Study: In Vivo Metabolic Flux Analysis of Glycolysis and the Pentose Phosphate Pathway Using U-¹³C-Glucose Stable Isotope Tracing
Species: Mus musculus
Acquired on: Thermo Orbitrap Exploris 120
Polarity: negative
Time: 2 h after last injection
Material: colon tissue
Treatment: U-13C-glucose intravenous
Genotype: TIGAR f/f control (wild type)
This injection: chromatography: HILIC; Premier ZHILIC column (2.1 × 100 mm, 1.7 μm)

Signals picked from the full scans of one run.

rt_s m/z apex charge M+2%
252 821.0025 1.6e6 - -
252 529.0379 1.2e6 1 -
252 537.0167 8.3e5 - -
252 932.0262 7.9e5 - -
252 727.9922 6.9e5 - -
252 895.0180 5.4e5 - -
252 591.0248 3.7e5 - -
252 985.0083 1.9e6 - -
252 775.0469 3.5e5 - -
252 616.0241 2.9e5 - -
252 370.0166 2.9e5 - -
252 732.0159 2.9e5 - -
252 783.0259 2.8e5 - -
252 646.9885 2.2e5 - -
253 399.9797 1.9e6 - -
253 738.9995 1.8e6 1 -
253 567.0062 1.8e6 - -
253 480.9850 1.5e6 - -
253 656.9964 1.5e6 1 -
253 563.9859 1.2e6 - -
253 574.9935 9.8e5 - -
253 485.0032 8.2e5 - -
253 562.9879 6.3e5 - -
253 316.9789 5.1e5 - -
253 116.9725 5.0e5 - -
253 944.0079 3.1e5 - -
253 320.9969 2.7e5 - -
253 120.0316 2.7e5 - -
253 985.5105 2.4e5 - -
253 317.9767 1.4e6 - -
253 398.9821 7.3e5 - -
253 410.9872 5.1e5 - -
253 904.0087 4.6e5 - -
253 526.9876 2.5e5 - -
253 190.0154 1.3e6 - -
253 822.0059 4.2e5 - -
253 427.0187 3.3e5 - -
253 483.9869 2.1e5 - -
254 181.0289 2.1e6 - -
254 726.9938 4.1e5 - -
254 482.9792 3.6e5 - -
254 345.0155 3.5e5 - -
254 73.0295 2.4e5 - -
254 91.0504 2.2e5 - -
254 441.2031 4.3e5 - -
254 546.2529 2.7e5 - -
254 787.9979 2.6e5 - -
254 400.9770 2.5e5 - -
254 249.0527 1.3e6 - -
254 847.0431 3.7e5 - -
254 684.0396 2.7e5 - -
254 253.0306 2.4e5 - -
254 212.0653 2.2e5 - -
255 145.9655 6.3e5 - -
255 168.9894 4.5e5 - -
255 284.0296 2.7e5 - -
255 870.0008 2.6e5 - -
255 577.0651 2.5e5 - -
255 116.0717 2.4e5 - -
255 239.0142 1.4e6 - -
255 321.0173 2.7e5 - -
255 284.9723 2.5e5 - -
255 698.0278 2.3e5 - -
255 272.0186 2.1e6 1 -
255 846.0399 1.7e6 - -
255 649.0295 1.1e6 1 -
255 731.0327 1.1e6 1 -
255 567.0264 1.0e6 1 -
255 928.0427 9.0e5 1 -
255 403.0203 7.9e5 - -
255 813.0357 7.4e5 - -
255 1010.0455 5.6e5 - -
255 895.0401 3.6e5 - -
255 698.0077 3.4e5 - -
255 780.0104 3.0e5 - -
255 495.0618 2.7e5 - -
255 705.9951 2.5e5 - -
255 485.0233 9.4e5 - -
255 616.0048 4.1e5 - -
256 85.0043 3.4e5 - -
256 534.0018 2.4e5 - -
256 203.0231 7.4e5 - -
256 135.0299 6.7e5 - -
256 119.0170 6.0e5 - -
256 92.0345 3.5e5 - -
256 112.0517 1.6e6 - -
257 238.9688 2.6e5 - -
257 143.9914 2.3e5 - -
257 119.0170 6.7e5 - -
257 423.1119 3.1e5 - -
257 116.9285 2.8e5 - -
257 672.9706 2.2e5 - -
257 341.1089 1.6e6 1 -
257 259.0911 6.9e5 - -
257 203.0231 6.8e5 - -
257 230.0646 2.9e5 - -
258 208.1190 1.5e6 1 -
258 221.0307 4.6e5 - -
258 378.1042 3.0e5 1 -
258 203.0285 2.8e5 - -
258 124.0074 1.5e6 - -
258 204.1241 3.6e5 - -
258 134.0472 3.3e5 - -
258 265.1479 3.5e5 - -
258 116.9286 9.1e5 - -
258 174.0408 6.0e5 1 -
259 129.0194 5.8e5 - -
259 88.0404 5.0e5 - -
259 194.9058 3.4e5 - -
259 134.0472 3.3e5 - -
259 396.2180 3.2e5 - -
260 172.9579 3.4e5 - -
260 92.0345 3.0e5 - -
261 88.0404 4.7e5 - -
261 129.0194 8.0e5 1 -
261 74.0247 8.0e5 - -
261 75.0088 6.1e5 1 -
261 158.9390 5.0e5 - -
261 198.0496 2.6e5 - -
261 112.0517 1.2e6 - -
261 116.0466 2.1e5 - -
262 142.9986 8.4e5 - -
262 88.0404 4.3e5 - -
262 191.0197 3.5e5 1 -
262 85.0043 3.1e5 - -
262 134.0472 2.8e5 - -
262 114.9341 2.3e5 - -
262 259.0129 1.8e6 - -
262 179.0561 8.6e5 - -
262 172.9579 5.5e5 - -
262 215.0328 2.2e5 - -
263 142.9986 8.8e5 1 -
263 196.9943 2.6e5 - -
263 154.9474 9.2e5 - -
263 142.0203 4.9e5 - -
263 236.9528 3.5e5 - -
263 117.9287 6.0e5 1 -
264 327.1029 2.9e5 - -
264 115.0037 8.6e5 - -
264 172.9579 5.1e5 - -
264 195.9058 3.1e5 - -
265 290.9450 3.7e5 - -
265 158.9391 5.5e5 - -
265 208.9858 2.3e5 - -
265 115.0037 2.0e6 - -
265 142.9986 8.9e5 - -
266 236.9713 1.3e6 - -
266 179.0561 1.1e6 - -
266 74.0247 4.8e5 - -
266 275.0539 2.1e5 - -
266 89.0244 2.1e6 - -
266 173.0092 7.7e5 1 -
266 191.9838 5.7e5 - -
266 226.9964 5.0e5 1 39
267 112.0517 1.3e6 - -
267 71.0138 1.1e6 - -
267 165.0405 6.0e5 1 7
267 168.9893 4.1e5 1 -
267 195.0510 7.4e5 - -
267 75.0088 6.5e5 - -
267 124.0074 5.4e5 - -
267 228.0643 4.5e5 - -
267 116.9287 1.3e6 - -
267 178.0720 2.4e5 - -
267 217.0030 5.8e5 - -
267 239.0773 4.8e5 1 -
268 161.0455 3.0e5 - -
268 195.0510 1.3e6 - -
268 181.0449 1.3e6 - -
268 113.0244 9.5e5 - -
268 174.0171 5.6e5 - -
268 198.0611 4.2e5 - -
268 116.9286 1.2e6 - -
268 142.9986 9.1e5 - -
268 156.0278 5.2e5 - -
268 250.9845 4.5e5 - -
268 216.0364 3.8e5 1 -
268 112.0517 1.3e6 - -
268 85.0295 9.1e5 - -
268 190.9635 2.3e5 - -
268 249.9867 2.3e5 - -
269 101.0244 1.2e6 - -
269 189.9656 3.3e5 - -
269 265.9955 3.1e5 - -
269 187.0976 2.7e5 - -
269 134.0472 3.2e5 - -
269 306.9744 2.8e5 - -
269 274.9501 1.3e6 1 -
269 234.9916 3.3e5 - -
269 305.9766 2.5e5 - -
270 73.0295 1.0e6 - -
270 99.0088 7.2e5 - -
270 510.1828 4.3e5 - -
270 407.9743 3.1e5 - -
270 395.0207 3.0e5 - -
270 291.9635 2.2e5 - -
270 180.0416 6.0e5 - -
270 83.0138 5.7e5 - -
270 730.1787 4.4e5 - -
270 421.0752 3.6e5 - -
270 587.0266 3.6e5 - -
270 620.3097 3.3e5 2 -
270 197.0577 3.1e5 - -
270 605.9884 2.1e5 - -
270 101.0244 1.6e6 - -
270 72.9931 1.2e6 - -
270 571.0529 8.5e5 1 -
270 119.0171 8.2e5 - -
270 351.0569 7.5e5 - -
270 147.0299 5.2e5 - -
270 443.0572 3.2e5 - -
270 769.0672 2.3e5 - -
270 85.0295 1.8e6 1 -
270 203.0866 1.5e6 - -
270 127.0037 1.3e6 - -
270 129.0194 9.8e5 - -
270 179.0383 7.7e5 - -
270 389.0128 6.1e5 - -
270 131.0350 4.7e5 - -
270 248.0532 3.1e5 - -
270 541.0899 2.8e5 - -
271 359.0427 1.7e6 1 -
271 201.0710 1.2e6 1 -
271 147.0685 1.1e6 - -
271 88.0121 4.6e5 - -
271 377.0136 3.5e5 - -
271 378.0112 3.4e5 - -
271 358.0464 3.3e5 - -
271 256.9395 9.9e5 - -
271 343.0758 7.2e5 - -
271 148.0719 6.6e5 - -
271 243.9761 6.0e5 - -
271 344.0792 3.5e5 - -
271 118.0137 2.5e5 - -
271 201.0711 9.2e5 - -
271 133.0143 6.4e5 - -
272 112.0517 1.4e6 - -
272 129.0387 2.2e5 - -
272 142.9986 1.6e6 1 -
272 128.0547 8.1e5 - -
272 116.9286 7.0e5 - -
272 128.0353 9.5e5 - -
272 129.0580 4.1e5 - -
272 245.9716 2.6e5 - -
272 142.9986 1.8e6 1 -
272 173.0092 1.5e6 1 -
272 148.0719 8.3e5 - -
272 109.0408 6.1e5 - -
272 329.0870 3.6e5 - -
272 494.1172 3.4e5 - -
272 197.0577 3.3e5 - -
272 317.1264 3.1e5 - -
272 495.1214 2.7e5 - -
272 481.1639 2.4e5 - -
273 315.1197 1.4e6 - -
273 316.1230 7.8e5 - -
273 244.9740 6.1e5 - -
273 348.0484 5.2e5 1 30
273 168.9893 5.0e5 - -
273 230.0395 3.7e5 - -
273 262.0005 3.1e5 - -
273 487.1780 2.2e5 1 24
273 173.0095 7.8e5 - -
273 203.0231 3.0e5 1 25
274 227.0649 1.1e6 - -
274 228.0683 3.2e5 - -
274 167.0438 2.7e5 - -
274 99.0087 3.4e5 - -
274 158.9391 4.1e5 - -
275 194.9059 5.2e5 - -
275 116.9286 1.9e6 - -
275 117.9287 2.4e5 - -
275 806.1319 2.4e5 1 -
275 784.1499 1.0e6 1 11
275 361.0907 1.0e6 1 34
276 321.0827 4.8e5 1 -
276 473.1898 2.7e5 - -
276 471.1832 8.8e5 1 -
276 331.1342 3.1e5 - -
276 200.0678 2.4e5 - -
276 175.0723 2.3e5 - -
276 328.1242 4.0e5 - -
276 444.1723 2.4e5 1 -
277 195.0510 2.1e6 - -
277 259.0129 1.4e6 - -
277 402.1646 1.3e6 1 -
277 179.0561 7.6e5 - -
277 118.0510 4.9e5 - -
277 197.0577 4.5e5 - -
277 131.0462 5.4e5 - -
277 398.1197 7.1e5 - -
277 198.0611 6.7e5 - -
277 199.0645 3.3e5 - -
277 671.1965 3.1e5 - -
277 887.2397 2.3e5 1 -
277 195.0510 2.1e6 - -
277 171.0064 9.0e5 - -
277 277.1405 7.6e5 1 -
277 118.0510 6.4e5 - -
277 196.0544 5.3e5 - -
277 359.0186 2.5e5 - -
277 404.1714 2.1e5 - -
278 131.0462 2.0e6 - -
278 492.0787 4.0e5 1 44
278 202.0788 1.3e6 1 -
278 168.0431 1.0e6 - -
278 78.9590 8.5e5 - -
278 203.0866 7.7e5 - -
278 428.1091 7.5e5 1 -
278 245.0901 6.7e5 - -
278 257.0431 6.3e5 - -
278 75.0087 6.0e5 - -
278 243.0769 5.4e5 - -
278 630.1369 3.7e5 1 -
278 319.1269 2.9e5 - -
278 319.0912 2.9e5 - -
278 292.0721 2.8e5 - -
278 346.1271 2.4e5 - -
278 655.2231 6.5e5 1 -
278 912.3256 5.6e5 1 17
278 770.3011 4.7e5 1 -
278 1027.4032 3.9e5 1 -
278 375.1537 3.5e5 1 -
278 78.9582 3.1e5 - -
278 499.1827 2.4e5 - -
278 95.0251 2.4e5 - -
278 147.0299 1.3e6 - -
278 388.1490 1.1e6 1 -
278 152.9958 8.2e5 - -
278 299.1016 6.8e5 1 -
278 196.0544 5.1e5 - -
278 832.3013 4.0e5 - -
278 331.1277 2.5e5 - -
279 113.0357 1.1e6 - -
279 129.0193 1.1e6 - -
279 305.1355 9.9e5 1 -
279 179.0561 9.0e5 1 -
279 114.0197 6.1e5 - -
279 231.0598 6.1e5 - -
279 433.0551 4.7e5 - -
279 287.9944 4.6e5 - -
279 228.0642 4.1e5 - -
279 245.1143 3.6e5 - -
279 256.2363 3.0e5 - -
279 173.0932 2.6e5 - -
279 102.0561 2.9e5 - -
279 307.0671 1.3e6 1 -
279 191.0197 7.1e5 - -
279 134.0472 3.2e5 - -
280 245.0755 3.1e5 - -
280 72.0091 2.6e5 - -
280 191.0674 2.5e5 - -
280 113.0357 9.1e5 1 -
280 187.1088 6.3e5 1 -
280 258.0707 1.5e6 1 5
280 87.0087 8.5e5 - -
280 272.0864 6.7e5 1 18
280 186.0383 3.8e5 1 -
280 99.0087 3.5e5 - -
281 171.0064 4.2e5 - -
281 142.9986 3.1e5 - -
281 265.9954 4.1e5 1 -
281 220.9740 3.1e5 - -
281 446.1515 4.7e5 1 9
281 134.8947 2.4e5 - -
282 116.9286 1.7e6 - -
282 87.0087 1.8e6 1 -
282 161.0455 3.8e5 - -
282 158.9391 5.5e5 - -
283 194.9058 7.6e5 - -
283 90.0188 5.8e5 - -
283 191.0197 1.2e6 - -
283 71.0138 6.6e5 - -
283 170.0458 4.7e5 - -
283 404.1046 2.9e5 - -
283 98.9491 2.4e5 - -
283 101.0244 1.3e6 - -
283 85.0295 1.0e6 - -
283 119.0350 6.6e5 - -
283 172.0525 3.6e5 - -
284 377.0856 9.6e5 1 35
284 96.9696 1.2e6 - -
284 159.0298 1.1e6 - -
284 199.0012 2.9e5 - -
284 195.0510 1.4e6 - -
284 133.0143 6.9e5 - -
284 175.0626 4.2e5 - -
285 172.0526 1.8e6 - -
285 220.0827 1.5e6 - -
285 171.0492 1.2e6 - -
285 216.0361 1.1e6 - -
285 120.0384 9.1e5 - -
285 98.0611 7.5e5 - -
285 223.0927 6.0e5 - -
285 222.0894 5.5e5 - -
285 123.0484 4.7e5 - -
285 160.0615 3.1e5 - -
285 297.1117 3.0e5 - -
285 317.1290 2.1e6 1 -
285 293.0982 1.1e6 - -
